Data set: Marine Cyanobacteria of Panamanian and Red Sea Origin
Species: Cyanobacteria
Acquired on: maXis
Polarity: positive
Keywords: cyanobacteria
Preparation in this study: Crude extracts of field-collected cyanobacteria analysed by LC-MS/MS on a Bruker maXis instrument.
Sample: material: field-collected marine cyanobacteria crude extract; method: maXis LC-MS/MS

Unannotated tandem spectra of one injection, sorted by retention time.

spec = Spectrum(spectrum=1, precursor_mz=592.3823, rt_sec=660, mz=[59.9243, 140.1062, 141.1111, 145.1039, 147.1135, 149.1316, 152.9933, 158.1135, 159.1181, 167.1048, 173.1304, 203.1063, 215.1808, 227.1836, 233.1874, 234.1972, 251.1985, 283.2457, 306.2070, 307.1260, 311.2927, 324.2227, 325.2199, 342.1810, 343.1839, 360.1938, 362.1902, 377.2044, 394.2821, 494.2949, 556.4573, 589.4122, 590.4081, 592.3759], intensity=[29, 999, 91, 47, 29, 44, 33, 49, 20, 38, 40, 32, 43, 33, 73, 25, 45, 35, 36, 23, 71, 39, 34, 100, 30, 72, 37, 27, 27, 30, 23, 47, 42, 117])

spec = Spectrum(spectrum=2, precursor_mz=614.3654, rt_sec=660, mz=[107.0529, 107.0887, 121.0974, 127.0900, 140.1056, 141.1107, 149.1326, 158.1146, 176.1272, 179.0337, 183.1202, 185.0793, 200.9439, 203.1829, 215.1033, 222.1488, 223.0627, 266.9929, 281.1860, 324.2154, 342.1843, 355.0762, 359.2184, 360.1943, 361.1923, 362.1819, 364.9432, 365.1661, 398.1878, 439.3318, 475.2744, 476.2495, 611.3954, 611.5099, 612.3863, 614.3567], intensity=[92, 98, 186, 91, 224, 70, 59, 333, 183, 81, 134, 99, 81, 83, 90, 84, 120, 73, 76, 139, 139, 62, 64, 259, 90, 126, 87, 70, 67, 62, 69, 60, 139, 131, 106, 999])

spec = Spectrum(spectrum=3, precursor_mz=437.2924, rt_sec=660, mz=[133.1007, 161.0901, 183.0995, 191.1813, 195.0894, 337.2274, 435.3227, 435.3872], intensity=[522, 666, 522, 999, 655, 477, 921, 455])

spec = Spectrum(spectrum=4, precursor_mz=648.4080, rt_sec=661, mz=[71.0283, 121.1172, 135.0828, 140.1071, 149.1313, 158.1171, 163.1488, 175.1524, 193.1193, 219.1709, 236.1314, 322.1531, 326.3424, 327.3430, 356.2026, 360.2144, 374.2146, 378.1731, 393.7374, 396.1905, 397.1915, 398.1852, 399.1953, 400.1812, 579.2598, 628.4406, 635.2939, 644.3947, 645.4267, 645.4642, 645.5837, 646.3893, 646.3998, 646.4180, 646.4764, 648.4005], intensity=[20, 21, 19, 43, 24, 33, 49, 18, 23, 20, 17, 21, 52, 19, 29, 19, 35, 28, 22, 529, 98, 80, 42, 17, 17, 21, 23, 26, 38, 26, 35, 34, 57, 41, 32, 999])

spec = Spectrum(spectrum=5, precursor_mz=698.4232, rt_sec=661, mz=[97.0643, 123.0842, 159.1186, 249.1347, 271.1506, 292.1447, 310.1123, 312.3113, 325.1647, 360.2190, 364.1643, 378.1811, 379.1874, 380.1802, 396.0877, 396.1910, 396.8317, 397.1971, 398.1884, 398.2552, 398.9465, 399.2010, 400.1938, 541.2984, 624.3691, 625.5133, 627.4009, 666.4144, 695.4467, 695.5107, 695.6324, 696.2829, 696.4483, 696.4885, 698.4163], intensity=[13, 9, 10, 10, 13, 11, 13, 9, 18, 13, 9, 19, 17, 15, 9, 447, 11, 165, 113, 10, 11, 31, 17, 10, 17, 9, 16, 13, 33, 13, 11, 13, 26, 20, 999])

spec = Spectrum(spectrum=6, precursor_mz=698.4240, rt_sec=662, mz=[106.0307, 123.0791, 140.1059, 147.1167, 158.1129, 172.1360, 190.1461, 230.1636, 236.1235, 253.1037, 260.1526, 283.3229, 322.1487, 324.1555, 337.9696, 356.1906, 360.2051, 364.1631, 364.1954, 374.2056, 378.1764, 380.1700, 396.1923, 396.7758, 397.1933, 398.1888, 399.1904, 400.2029, 624.3787, 627.3931, 680.4007, 692.8896, 695.4499, 696.2562, 696.4306, 698.4166], intensity=[7, 8, 10, 8, 8, 8, 8, 5, 12, 5, 5, 7, 9, 13, 7, 6, 6, 10, 8, 6, 15, 14, 453, 7, 69, 159, 40, 8, 13, 7, 12, 8, 13, 6, 13, 999])

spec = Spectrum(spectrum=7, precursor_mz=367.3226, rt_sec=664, mz=[177.0966, 326.2849, 364.8104, 367.3188], intensity=[60, 70, 44, 999])

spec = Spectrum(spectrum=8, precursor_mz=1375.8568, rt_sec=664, mz=[396.1874, 696.4459, 698.4164, 698.5562, 699.2222, 699.4184, 700.4146, 700.7592, 701.1969, 701.4186, 702.4194, 702.9950, 703.4193, 703.4905, 747.4520, 1373.8381, 1375.8389], intensity=[17, 21, 999, 20, 13, 507, 408, 12, 16, 205, 50, 11, 14, 14, 12, 13, 12])

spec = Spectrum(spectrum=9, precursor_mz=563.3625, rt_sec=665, mz=[105.0688, 119.0870, 140.1051, 151.0739, 177.0940, 179.0703, 182.1255, 191.1479, 197.0800, 199.1017, 236.1189, 253.1971, 279.0819, 296.1660, 298.1716, 320.1459, 339.1008, 390.2625, 391.2114, 448.2697, 547.3904, 560.3917, 561.3962, 563.3577], intensity=[49, 69, 72, 48, 77, 117, 60, 69, 69, 49, 48, 55, 108, 86, 74, 70, 52, 47, 99, 82, 58, 310, 330, 999])

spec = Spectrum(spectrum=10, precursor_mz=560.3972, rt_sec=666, mz=[133.0694, 137.0558, 140.1086, 151.0743, 165.0546, 179.0720, 181.1199, 197.0793, 205.1012, 227.1449, 236.1238, 257.0970, 272.1265, 279.0943, 320.1531, 336.1422, 347.3313, 369.2243, 370.2411, 375.2314, 391.2102, 447.2535, 448.2589, 449.2772, 451.2354, 503.3350, 505.3271, 557.4170, 557.4685, 558.3762, 558.4721, 560.3889], intensity=[109, 127, 149, 430, 140, 191, 180, 291, 136, 131, 165, 116, 120, 96, 174, 156, 129, 116, 87, 145, 102, 138, 85, 194, 140, 151, 102, 171, 142, 307, 102, 999])

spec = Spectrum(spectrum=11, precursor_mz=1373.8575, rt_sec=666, mz=[206.8394, 376.2182, 396.1945, 398.1952, 644.9531, 696.4576, 697.4515, 698.4168, 698.6018, 699.4192, 700.4144, 700.6711, 701.4167, 702.4201, 1373.8671], intensity=[12, 10, 14, 15, 10, 16, 11, 999, 13, 424, 395, 10, 132, 42, 21])

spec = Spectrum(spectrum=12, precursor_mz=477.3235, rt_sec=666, mz=[107.0834, 110.1055, 121.1016, 145.1037, 153.0536, 165.0900, 165.1261, 181.0843, 183.1311, 193.0936, 221.2266, 253.0758, 311.2943, 365.1916, 366.1906, 459.2660, 475.3389, 475.3993, 477.3188], intensity=[21, 27, 39, 18, 207, 21, 30, 24, 28, 25, 20, 32, 52, 63, 21, 21, 36, 34, 999])

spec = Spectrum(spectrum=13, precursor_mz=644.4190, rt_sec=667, mz=[140.1073, 171.1240, 173.1310, 174.0581, 185.1309, 207.1379, 221.1393, 232.1356, 234.1522, 246.1487, 275.1543, 280.1554, 292.1594, 302.1299, 320.1433, 321.1559, 322.1495, 325.1112, 343.1868, 346.1697, 361.1941, 362.1499, 395.3178, 396.1894, 445.2494, 474.2874, 475.2825, 477.3214, 534.3062, 584.3943, 586.4099, 641.4382, 642.3380, 642.4172, 642.5428, 644.4141], intensity=[235, 87, 255, 97, 153, 183, 88, 135, 320, 148, 98, 106, 126, 125, 116, 134, 113, 100, 119, 120, 87, 101, 90, 999, 87, 129, 125, 170, 114, 194, 147, 114, 101, 185, 117, 848])

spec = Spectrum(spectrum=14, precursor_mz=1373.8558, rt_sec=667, mz=[396.1922, 692.4055, 694.4502, 698.1584, 698.2988, 698.4152, 699.4191, 699.5714, 700.4137, 701.4169, 702.4133, 703.4254, 726.4131], intensity=[21, 18, 15, 24, 25, 999, 488, 25, 472, 159, 31, 31, 23])

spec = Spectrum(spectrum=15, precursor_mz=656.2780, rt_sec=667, mz=[84.9806, 123.0800, 140.1075, 141.1131, 158.1161, 167.1047, 205.0862, 207.1025, 209.7844, 279.0828, 295.1502, 297.0944, 306.2073, 342.1837, 343.1519, 343.1906, 344.1843, 345.1862, 360.1967, 361.1876, 362.1857, 396.1935, 404.2769, 483.2918, 509.1950, 527.2039, 627.4690, 628.2618, 629.2788, 638.3956, 641.4441, 652.4061, 653.2907, 653.4206, 654.4324, 656.2756], intensity=[41, 57, 999, 115, 66, 77, 42, 78, 46, 70, 43, 43, 89, 184, 42, 62, 57, 33, 66, 34, 61, 35, 43, 37, 84, 53, 45, 49, 75, 36, 34, 52, 49, 54, 42, 38])

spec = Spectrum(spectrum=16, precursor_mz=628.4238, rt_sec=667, mz=[107.0830, 109.0417, 123.0811, 131.0834, 140.1072, 149.0993, 154.1273, 158.1184, 159.1180, 172.1314, 190.1435, 210.1100, 214.1406, 222.1668, 248.1262, 253.1311, 257.1401, 276.1383, 287.2421, 293.1699, 299.2095, 342.1787, 356.1992, 374.2102, 375.2107, 376.2044, 393.2281, 447.2845, 463.2910, 477.2578, 608.4195, 625.3820, 625.4266, 625.5408, 626.4142, 628.4193], intensity=[79, 82, 96, 122, 437, 93, 76, 273, 96, 270, 215, 87, 110, 82, 72, 82, 84, 126, 72, 116, 92, 87, 200, 999, 272, 243, 112, 86, 74, 83, 80, 97, 120, 123, 451, 298])

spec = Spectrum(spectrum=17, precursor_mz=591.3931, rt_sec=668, mz=[77.9719, 107.0835, 109.1005, 121.0626, 123.0819, 138.0678, 140.1069, 141.1118, 145.0999, 159.1165, 161.1305, 176.1159, 201.1701, 251.1993, 279.0754, 305.9831, 309.1311, 317.2061, 333.2114, 335.2220, 343.1897, 361.2168, 367.1475, 387.3024, 405.1824, 424.2935, 476.3354, 479.2625, 480.2689, 481.2668, 558.3728, 577.4225, 588.4127, 588.5396, 589.4156, 591.3854], intensity=[64, 52, 64, 92, 71, 62, 645, 58, 74, 54, 92, 68, 52, 59, 66, 64, 55, 81, 67, 71, 58, 65, 144, 57, 59, 60, 56, 184, 106, 50, 56, 64, 56, 94, 203, 999])

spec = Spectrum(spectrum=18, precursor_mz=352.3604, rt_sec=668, mz=[125.0980, 170.1509, 196.1158, 332.3063, 350.1835, 352.3574], intensity=[75, 48, 89, 46, 76, 999])

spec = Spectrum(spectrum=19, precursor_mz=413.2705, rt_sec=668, mz=[159.1398, 177.1309, 301.1447, 377.3800, 396.3940, 411.2583, 411.3430, 413.2657], intensity=[64, 69, 155, 64, 77, 65, 390, 999])

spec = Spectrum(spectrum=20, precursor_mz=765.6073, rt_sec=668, mz=[147.1207, 236.1456, 253.1437, 320.2525, 323.1078, 340.1227, 361.2333, 377.3051, 394.3223, 401.3071, 414.2688, 432.2068, 510.3213, 521.1309, 531.2723, 578.7471, 591.3187, 643.4314, 703.4418, 705.4446, 763.4528, 763.5170, 763.5768, 765.6018], intensity=[41, 31, 47, 40, 27, 47, 51, 30, 30, 40, 29, 40, 42, 43, 41, 40, 57, 37, 31, 43, 115, 123, 70, 999])

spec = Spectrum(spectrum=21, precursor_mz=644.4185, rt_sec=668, mz=[105.0689, 107.0849, 140.1070, 158.1164, 160.0594, 173.1314, 174.1342, 176.1413, 207.1407, 256.1346, 260.1354, 275.2084, 279.1419, 280.1568, 281.1465, 284.1258, 302.1352, 320.1497, 333.1932, 342.1704, 361.1922, 362.1959, 365.1731, 389.1949, 396.1885, 403.2562, 472.2631, 533.3060, 584.3901, 586.3981, 627.4958, 640.3674, 641.3777, 641.4560, 642.3758, 644.4135], intensity=[109, 118, 177, 123, 87, 233, 147, 121, 83, 83, 112, 85, 103, 258, 94, 129, 154, 119, 96, 109, 123, 209, 116, 136, 320, 85, 141, 96, 158, 85, 108, 134, 317, 197, 783, 999])

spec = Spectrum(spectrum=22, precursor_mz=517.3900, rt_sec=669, mz=[105.0673, 119.0903, 143.0204, 165.0900, 249.2170, 267.2303, 289.2485, 301.2209, 479.4461, 515.2455, 515.3765, 517.3873], intensity=[45, 67, 94, 89, 102, 49, 66, 51, 99, 50, 92, 999])

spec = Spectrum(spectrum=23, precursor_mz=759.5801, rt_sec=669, mz=[146.1161, 174.1027, 203.0992, 223.1505, 253.0728, 259.0977, 272.2426, 295.1089, 396.1961, 413.2634, 477.3099, 507.3479, 588.3513, 627.3642, 630.3587, 647.4606, 648.3659, 648.4409, 649.4584, 700.4633, 703.4395, 707.5986, 708.6118, 743.5878, 746.4977, 755.5040, 755.6207, 756.4430, 756.5271, 757.4801, 759.5732], intensity=[67, 82, 62, 63, 66, 100, 82, 73, 60, 95, 79, 67, 60, 67, 83, 184, 55, 119, 75, 63, 57, 92, 63, 88, 83, 96, 98, 60, 69, 88, 999])

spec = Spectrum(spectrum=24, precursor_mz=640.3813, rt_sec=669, mz=[140.1073, 141.1115, 158.1175, 162.0898, 163.0897, 190.1406, 229.1212, 251.1274, 256.1357, 274.1456, 360.1907, 364.1625, 365.1697, 366.1555, 367.1561, 396.1882, 472.2765, 477.3094, 501.2755, 502.2805, 503.2682, 536.2717, 545.2501, 546.2596, 563.2577, 564.2720, 573.2528, 584.3898, 606.2797, 621.3898, 637.3015, 637.4054, 637.4530, 638.3080, 638.3995, 640.3741], intensity=[87, 27, 60, 49, 22, 15, 16, 14, 13, 17, 28, 65, 20, 37, 14, 15, 20, 17, 25, 22, 13, 15, 26, 30, 17, 21, 25, 15, 20, 17, 98, 38, 17, 64, 36, 999])

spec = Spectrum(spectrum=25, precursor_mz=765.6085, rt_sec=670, mz=[85.8941, 146.1174, 147.1185, 311.1574, 334.2061, 396.1826, 478.3435, 500.3951, 542.4209, 543.3383, 591.3185, 643.4332, 644.4235, 704.4479, 750.5617, 761.5142, 761.5714, 762.4688, 762.5499, 763.4556, 763.5480, 765.6022], intensity=[51, 147, 58, 31, 30, 45, 45, 47, 34, 38, 30, 51, 33, 63, 46, 43, 35, 82, 54, 68, 80, 999])

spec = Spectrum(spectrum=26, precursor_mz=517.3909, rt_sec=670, mz=[109.1023, 165.0847, 341.3104, 500.3732, 514.3351, 515.2621, 515.3616, 515.4655, 517.3853], intensity=[64, 68, 59, 120, 75, 60, 157, 55, 999])

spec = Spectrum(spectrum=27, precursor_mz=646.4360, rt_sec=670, mz=[121.0998, 143.0833, 177.0938, 195.0985, 205.0843, 223.1000, 234.1478, 239.1386, 262.1411, 281.1357, 281.1610, 313.1845, 342.1924, 362.1615, 366.1702, 367.1643, 394.3117, 396.1869, 397.1918, 422.1772, 474.2812, 504.2804, 529.3487, 532.2785, 535.3069, 576.4050, 589.3787, 628.4904, 631.6126, 642.3683, 643.3744, 643.4844, 644.3942, 644.5927, 644.8869, 646.4310], intensity=[78, 75, 114, 82, 116, 225, 135, 75, 112, 89, 76, 77, 106, 76, 85, 108, 107, 146, 78, 79, 88, 90, 76, 78, 93, 94, 79, 88, 75, 241, 999, 119, 468, 84, 78, 783])

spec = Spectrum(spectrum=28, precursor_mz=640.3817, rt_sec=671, mz=[121.1021, 140.1077, 141.1086, 158.1190, 162.0883, 167.1101, 245.0739, 278.1398, 278.2210, 299.1978, 342.1763, 359.2329, 360.1918, 363.2100, 364.1643, 365.1683, 365.2627, 366.1628, 398.1818, 450.2742, 472.2563, 501.2812, 546.2597, 620.3937, 637.4018, 637.5208, 638.3205, 638.3983, 638.4967, 640.3750], intensity=[7, 25, 6, 8, 49, 5, 6, 11, 6, 6, 8, 5, 8, 7, 74, 12, 5, 34, 9, 6, 7, 33, 6, 16, 19, 5, 5, 14, 6, 999])

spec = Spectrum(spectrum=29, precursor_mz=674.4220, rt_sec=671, mz=[107.0859, 123.0798, 140.1088, 158.1193, 172.1387, 176.0237, 185.0711, 238.1126, 240.1147, 279.0880, 279.2337, 306.1684, 322.1561, 330.2969, 342.1778, 374.2122, 376.2052, 378.1741, 379.1876, 392.2201, 393.2268, 394.2173, 396.1917, 397.1942, 398.1893, 399.1870, 483.3623, 510.3577, 565.2983, 600.3774, 601.3920, 635.5386, 671.4349, 671.5324, 672.3987, 674.4144], intensity=[19, 16, 29, 17, 13, 15, 10, 17, 16, 22, 16, 30, 21, 15, 10, 39, 19, 16, 10, 24, 18, 12, 455, 99, 93, 25, 10, 39, 20, 15, 32, 15, 18, 12, 108, 999])

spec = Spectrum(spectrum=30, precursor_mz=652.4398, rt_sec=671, mz=[95.0869, 108.0926, 121.1039, 123.0817, 140.1077, 141.1118, 144.0986, 149.0959, 151.0734, 155.1044, 158.1167, 166.0936, 172.1321, 190.1440, 216.1174, 223.0978, 224.1019, 241.1069, 261.1935, 283.1623, 284.1508, 342.1849, 356.1983, 359.2000, 374.2084, 375.2144, 376.2045, 392.2188, 394.2297, 396.2656, 398.1835, 417.2190, 649.3954, 650.4163, 650.5917, 652.4333], intensity=[208, 87, 195, 181, 623, 187, 102, 142, 127, 465, 261, 121, 384, 187, 91, 223, 127, 85, 80, 83, 142, 146, 295, 85, 999, 356, 330, 249, 134, 98, 102, 107, 285, 516, 80, 796])

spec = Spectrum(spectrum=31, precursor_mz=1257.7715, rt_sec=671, mz=[607.2947, 636.3978, 638.3985, 640.3746, 641.3774, 642.3733, 643.3729, 644.3802], intensity=[11, 17, 12, 999, 341, 314, 121, 18])

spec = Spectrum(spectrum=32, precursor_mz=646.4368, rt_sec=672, mz=[140.1067, 147.0887, 162.0898, 163.1134, 187.1143, 190.1472, 205.0859, 213.1653, 223.0978, 261.1131, 262.1413, 263.1335, 277.1647, 280.1537, 331.1873, 333.1384, 343.1835, 358.2724, 366.1606, 367.1547, 396.1902, 396.3308, 414.2617, 474.2799, 478.3534, 509.2443, 534.3137, 584.3925, 586.4058, 587.3986, 614.4351, 630.5964, 642.3719, 643.3751, 644.3885, 646.4291], intensity=[304, 61, 48, 55, 57, 47, 99, 90, 81, 56, 122, 48, 46, 72, 71, 66, 50, 54, 116, 54, 63, 54, 82, 68, 55, 47, 58, 55, 96, 97, 51, 55, 320, 999, 511, 476])

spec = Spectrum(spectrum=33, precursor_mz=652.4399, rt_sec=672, mz=[95.0852, 98.0599, 107.0822, 121.0999, 123.0816, 131.0859, 140.1066, 141.1096, 149.0965, 154.1208, 155.1082, 158.1175, 161.0955, 172.1340, 173.1154, 173.1342, 185.0746, 186.0713, 190.1425, 205.0843, 223.1003, 338.2374, 356.1992, 357.1990, 358.1952, 374.2088, 375.2114, 376.2064, 377.2084, 392.2166, 394.2206, 397.3416, 635.4275, 649.3962, 650.4095, 652.4330], intensity=[54, 56, 54, 74, 86, 75, 486, 74, 273, 81, 182, 292, 57, 270, 60, 88, 49, 45, 167, 60, 44, 55, 313, 154, 142, 999, 179, 290, 46, 218, 91, 44, 48, 81, 229, 902])

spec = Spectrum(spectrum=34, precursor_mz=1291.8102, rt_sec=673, mz=[374.2086, 640.3757, 641.3730, 642.3673, 643.3738, 671.4650, 672.4023, 672.4599, 673.4131, 674.4161, 675.4199, 675.5527, 676.4160, 677.4170, 678.4171], intensity=[11, 51, 23, 15, 11, 10, 23, 14, 15, 999, 443, 11, 312, 151, 29])

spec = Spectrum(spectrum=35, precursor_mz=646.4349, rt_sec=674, mz=[123.1129, 140.1091, 172.1334, 183.1257, 198.1285, 216.1021, 216.1395, 224.0948, 235.1405, 244.1352, 253.1492, 262.1465, 263.1415, 264.1512, 278.1409, 280.1537, 280.1882, 302.1427, 367.1606, 374.2135, 390.2647, 392.2001, 396.1905, 397.2022, 413.2724, 414.2632, 474.2802, 475.2832, 504.2773, 534.2945, 586.4020, 626.4557, 642.3724, 643.3759, 644.3828, 646.4291], intensity=[44, 138, 71, 45, 47, 71, 68, 48, 41, 56, 44, 171, 44, 49, 89, 65, 51, 74, 46, 88, 43, 47, 85, 47, 47, 75, 168, 43, 58, 46, 101, 44, 151, 599, 301, 999])

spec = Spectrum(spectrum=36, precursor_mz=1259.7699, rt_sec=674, mz=[140.1063, 162.0919, 311.2448, 364.1665, 379.1981, 547.4812, 605.4164, 607.1701, 607.2953, 608.2901, 608.4742, 625.9924, 629.5191, 637.4023, 637.4769, 638.3727, 639.5574, 640.3735, 641.2189, 641.2861, 641.3760, 642.3719, 642.7959, 643.3748, 644.3732, 645.3130, 645.4336, 646.4288, 647.4217, 648.4270, 649.4327, 674.4196, 675.4162, 676.4112, 677.4164, 1255.8152], intensity=[49, 13, 18, 15, 18, 16, 20, 18, 129, 44, 23, 18, 14, 19, 14, 22, 17, 999, 20, 18, 553, 528, 16, 182, 56, 15, 23, 92, 19, 14, 22, 89, 31, 45, 33, 17])

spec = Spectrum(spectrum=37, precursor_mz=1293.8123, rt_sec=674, mz=[140.1062, 242.2024, 277.2133, 396.1938, 637.3911, 638.3972, 638.4447, 640.3745, 641.3809, 641.4467, 642.3733, 643.3614, 644.4244, 645.4683, 646.4292, 647.4263, 647.4849, 648.4601, 674.3297, 674.4155, 675.4197, 676.4153, 677.4170, 678.4273, 680.4207, 759.5439, 761.5019, 1293.8116], intensity=[29, 11, 11, 12, 12, 13, 13, 48, 30, 27, 16, 12, 16, 11, 57, 31, 10, 12, 10, 999, 396, 440, 183, 36, 12, 10, 11, 11])

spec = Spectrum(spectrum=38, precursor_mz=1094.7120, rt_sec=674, mz=[100.1112, 140.1073, 141.1167, 151.1173, 330.1870, 417.2849, 419.2299, 477.3154, 478.3213, 479.3234, 501.2749, 517.3940, 560.3876, 563.3541, 564.3320, 607.4827, 618.3902, 636.3911, 637.3965, 639.3923, 640.3719, 641.3763, 641.4415, 642.3683, 642.4525, 643.3834, 644.3768, 645.3922, 646.4445, 674.4142, 675.4199, 676.4155, 677.4175, 778.3826, 1090.6871, 1092.7578], intensity=[66, 56, 55, 66, 69, 47, 48, 500, 212, 72, 69, 78, 69, 66, 63, 54, 47, 101, 78, 79, 999, 210, 47, 282, 73, 213, 58, 77, 55, 199, 101, 76, 80, 72, 71, 52])

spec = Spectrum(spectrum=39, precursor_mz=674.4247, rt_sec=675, mz=[140.1074, 158.1171, 194.1137, 236.1258, 322.1531, 356.2008, 378.1824, 379.1827, 380.1805, 396.1932, 397.1956, 398.1896, 399.1921, 600.3735, 601.3812, 602.3776, 674.4174], intensity=[5, 5, 5, 7, 8, 9, 21, 6, 5, 464, 107, 183, 32, 13, 6, 5, 999])

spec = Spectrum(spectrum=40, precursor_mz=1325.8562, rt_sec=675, mz=[674.4166, 675.4203, 676.4144, 677.4167, 678.4180, 1325.8406], intensity=[999, 396, 414, 140, 47, 19])
